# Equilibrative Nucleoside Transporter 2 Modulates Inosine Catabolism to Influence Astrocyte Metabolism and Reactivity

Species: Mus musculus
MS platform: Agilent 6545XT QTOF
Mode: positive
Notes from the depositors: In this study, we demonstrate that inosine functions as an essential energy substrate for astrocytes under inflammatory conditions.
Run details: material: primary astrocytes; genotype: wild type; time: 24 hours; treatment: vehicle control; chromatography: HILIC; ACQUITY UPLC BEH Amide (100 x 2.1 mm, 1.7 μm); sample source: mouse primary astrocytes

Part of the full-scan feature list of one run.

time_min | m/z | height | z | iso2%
0.11 | 94.065 | 4.0e2 | - | -
0.15 | 195.138 | 3.5e2 | - | -
0.15 | 96.080 | 3.0e2 | - | -
0.17 | 112.095 | 3.9e2 | - | -
0.17 | 274.910 | 3.2e2 | - | -
0.17 | 127.075 | 2.8e2 | - | -
0.18 | 183.102 | 4.0e2 | - | -
0.19 | 81.913 | 3.1e2 | - | -
0.21 | 266.865 | 3.6e2 | - | -
0.21 | 115.076 | 2.6e2 | - | -
0.27 | 126.022 | 3.3e2 | - | -
0.28 | 183.102 | 2.5e2 | - | -
0.29 | 124.076 | 6.1e2 | - | -
0.29 | 251.981 | 2.8e2 | - | -
0.30 | 483.413 | 2.8e2 | - | -
0.31 | 180.978 | 2.9e2 | - | -
0.33 | 101.060 | 3.9e2 | - | -
0.33 | 156.139 | 3.7e2 | - | -
0.33 | 75.092 | 3.3e2 | - | -
0.37 | 274.910 | 3.3e2 | - | -
0.37 | 217.104 | 3.1e2 | - | -
0.37 | 78.956 | 2.7e2 | - | -
0.37 | 449.357 | 2.7e2 | - | -
0.38 | 183.102 | 3.2e2 | - | -
0.39 | 97.065 | 7.5e2 | - | -
0.40 | 483.414 | 3.3e2 | - | -
0.40 | 195.138 | 3.2e2 | - | -
0.42 | 169.133 | 2.5e2 | - | -
0.42 | 108.080 | 2.5e2 | - | -
0.43 | 79.054 | 3.5e2 | - | -
0.45 | 82.065 | 3.1e2 | - | -
0.46 | 449.358 | 3.3e2 | - | -
0.46 | 180.979 | 4.1e2 | - | -
0.49 | 77.038 | 3.9e2 | - | -
0.49 | 109.101 | 3.3e2 | - | -
0.49 | 251.982 | 2.6e2 | - | -
0.49 | 199.192 | 2.6e2 | - | -
0.49 | 55.054 | 2.3e2 | - | -
0.52 | 146.926 | 2.6e2 | - | -
0.54 | 112.095 | 4.4e2 | - | -
0.54 | 217.104 | 3.3e2 | - | -
0.54 | 123.055 | 3.2e2 | - | -
0.54 | 115.076 | 3.0e2 | - | -
0.55 | 112.076 | 4.6e2 | - | -
0.55 | 78.956 | 2.9e2 | - | -
0.56 | 156.139 | 3.4e2 | - | -
0.56 | 169.133 | 3.0e2 | - | -
0.56 | 100.084 | 2.8e2 | - | -
0.58 | 75.092 | 3.8e2 | - | -
0.59 | 126.022 | 3.6e2 | - | -
0.60 | 96.081 | 3.0e2 | - | -
0.61 | 109.064 | 3.1e2 | - | -
0.63 | 70.066 | 3.5e2 | - | -
0.66 | 184.180 | 3.3e2 | - | -
0.66 | 168.945 | 2.5e2 | - | -
0.67 | 118.122 | 4.1e2 | - | -
0.67 | 413.265 | 2.7e2 | - | -
0.68 | 97.065 | 6.2e2 | - | -
0.68 | 124.076 | 4.6e2 | - | -
0.68 | 81.913 | 2.9e2 | - | -
0.69 | 447.344 | 3.0e2 | - | -
0.70 | 101.060 | 3.4e2 | - | -
0.70 | 156.139 | 2.9e2 | - | -
0.72 | 113.115 | 4.5e2 | - | -
0.75 | 146.926 | 2.9e2 | - | -
0.75 | 449.357 | 2.7e2 | - | -
0.75 | 217.104 | 2.6e2 | - | -
0.76 | 94.065 | 3.5e2 | - | -
0.76 | 82.914 | 3.0e2 | - | -
0.77 | 96.081 | 3.3e2 | - | -
0.77 | 183.103 | 2.6e2 | - | -
0.79 | 274.910 | 2.9e2 | - | -
0.80 | 675.259 | 8.0e2 | - | -
0.80 | 778.229 | 4.4e2 | - | -
0.80 | 850.247 | 4.0e2 | - | -
0.80 | 483.414 | 2.7e2 | - | -
0.80 | 637.304 | 1.2e3 | - | -
0.80 | 659.286 | 8.5e2 | - | -
0.80 | 752.403 | 7.1e2 | - | -
0.80 | 776.230 | 6.7e2 | - | -
0.80 | 777.232 | 5.5e2 | - | -
0.80 | 115.076 | 3.1e2 | - | -
0.81 | 502.315 | 1.2e3 | - | -
0.81 | 313.273 | 1.1e3 | - | -
0.81 | 485.289 | 9.6e2 | - | -
0.81 | 281.050 | 8.7e2 | - | -
0.81 | 207.032 | 7.2e2 | - | -
0.81 | 445.119 | 6.9e2 | - | -
0.81 | 149.045 | 6.5e2 | - | -
0.81 | 669.330 | 5.8e2 | - | -
0.82 | 437.193 | 1.2e3 | - | -
0.82 | 167.055 | 6.7e2 | - | -
0.82 | 480.156 | 6.2e2 | - | -
0.82 | 124.086 | 5.1e2 | - | -
0.82 | 389.111 | 4.9e2 | - | -
0.82 | 355.069 | 3.9e2 | - | -
0.83 | 392.254 | 6.9e2 | - | -
0.83 | 518.298 | 6.4e2 | - | -
0.83 | 397.200 | 5.2e2 | - | -
0.83 | 142.122 | 3.8e2 | - | -
0.84 | 485.964 | 1.2e3 | - | -
0.84 | 91.054 | 1.1e3 | - | -
0.84 | 719.929 | 1.1e3 | - | -
0.84 | 107.086 | 1.0e3 | - | -
0.84 | 604.944 | 1.0e3 | - | -
0.84 | 489.958 | 8.6e2 | - | -
0.84 | 372.976 | 7.9e2 | - | -
0.84 | 725.921 | 7.7e2 | - | -
0.84 | 838.908 | 7.7e2 | - | -
0.84 | 840.906 | 7.7e2 | - | -
0.84 | 295.118 | 6.9e2 | - | -
0.84 | 468.388 | 4.8e2 | - | -
0.84 | 77.038 | 4.5e2 | - | -
0.84 | 842.903 | 4.4e2 | - | -
0.84 | 424.363 | 4.3e2 | - | -
0.84 | 836.910 | 3.7e2 | - | -
0.85 | 288.289 | 1.0e3 | - | -
0.85 | 1074.870 | 8.4e2 | - | -
0.85 | 1072.872 | 5.8e2 | - | -
0.85 | 959.885 | 5.0e2 | - | -
0.85 | 138.127 | 4.0e2 | - | -
0.85 | 1078.864 | 3.7e2 | - | -
0.85 | 957.887 | 8.3e2 | - | -
0.85 | 955.890 | 6.6e2 | - | -
0.85 | 602.947 | 6.4e2 | - | -
0.85 | 387.192 | 6.0e2 | - | -
0.85 | 142.035 | 4.7e2 | - | -
0.85 | 102.128 | 4.1e2 | - | -
0.85 | 195.138 | 3.2e2 | - | -
0.86 | 1191.851 | 3.1e2 | - | -
0.87 | 1076.867 | 5.1e2 | - | -
0.87 | 1193.849 | 3.1e2 | - | -
0.90 | 190.126 | 3.9e2 | - | -
0.92 | 273.166 | 8.9e2 | - | -
0.92 | 384.258 | 8.7e2 | - | -
0.92 | 428.284 | 8.5e2 | - | -
0.92 | 103.075 | 6.3e2 | - | -
0.92 | 606.941 | 6.1e2 | - | -
0.93 | 124.025 | 1.1e3 | - | -
0.93 | 432.279 | 7.5e2 | - | -
0.93 | 253.997 | 6.6e2 | - | -
0.93 | 476.305 | 5.6e2 | - | -
0.95 | 82.998 | 1.1e3 | - | -
0.95 | 143.019 | 4.8e2 | - | -
0.95 | 349.182 | 4.5e2 | - | -
0.95 | 251.999 | 1.1e3 | - | -
0.95 | 158.996 | 4.5e2 | - | -
0.95 | 118.122 | 3.2e2 | - | -
0.97 | 85.910 | 3.7e2 | - | -
0.97 | 138.910 | 3.6e2 | - | -
0.97 | 163.959 | 3.2e2 | - | -
0.98 | 112.076 | 3.2e2 | - | -
0.99 | 141.110 | 1.1e3 | - | -
1.00 | 101.008 | 5.4e2 | - | -
1.00 | 99.971 | 3.5e2 | - | -
1.00 | 194.117 | 1.1e3 | - | -
1.00 | 124.076 | 4.8e2 | - | -
1.00 | 155.946 | 2.7e2 | - | -
1.01 | 203.222 | 7.0e2 | - | -
1.01 | 146.165 | 3.6e2 | - | -
1.01 | 218.108 | 3.0e2 | - | -
1.02 | 298.096 | 3.8e2 | - | -
1.02 | 158.087 | 3.3e2 | - | -
1.05 | 104.107 | 8.6e2 | - | -
1.05 | 129.139 | 5.7e2 | - | -
1.05 | 434.311 | 5.5e2 | - | -
1.05 | 141.138 | 3.9e2 | - | -
1.05 | 118.122 | 2.9e2 | - | -
1.06 | 225.132 | 5.4e2 | - | -
1.06 | 474.267 | 3.9e2 | - | -
1.06 | 72.081 | 3.5e2 | - | -
1.08 | 158.165 | 4.2e2 | - | -
1.08 | 105.954 | 3.9e2 | - | -
1.08 | 959.884 | 2.6e2 | - | -
1.09 | 281.137 | 4.1e2 | - | -
1.10 | 281.160 | 4.0e2 | - | -
1.10 | 344.227 | 1.0e3 | - | -
1.10 | 216.123 | 4.4e2 | - | -
1.11 | 388.254 | 9.3e2 | - | -
1.11 | 327.200 | 8.9e2 | - | -
1.11 | 300.201 | 7.9e2 | - | -
1.11 | 202.180 | 6.2e2 | - | -
1.11 | 84.003 | 2.7e2 | - | -
1.12 | 187.054 | 8.5e2 | - | -
1.12 | 177.112 | 7.3e2 | - | -
1.12 | 143.082 | 6.1e2 | - | -
1.12 | 100.113 | 4.8e2 | - | -
1.12 | 175.152 | 2.9e2 | - | -
1.13 | 366.000 | 6.0e2 | - | -
1.13 | 171.149 | 5.1e2 | - | -
1.13 | 348.030 | 4.2e2 | - | -
1.13 | 114.091 | 2.9e2 | - | -
1.14 | 136.062 | 8.1e2 | - | -
1.14 | 115.056 | 3.1e2 | - | -
1.15 | 222.113 | 3.5e2 | - | -
1.15 | 386.083 | 3.3e2 | - | -
1.17 | 425.362 | 3.5e2 | - | -
1.17 | 251.982 | 3.5e2 | - | -
1.18 | 85.910 | 3.8e2 | - | -
1.20 | 137.097 | 6.1e2 | - | -
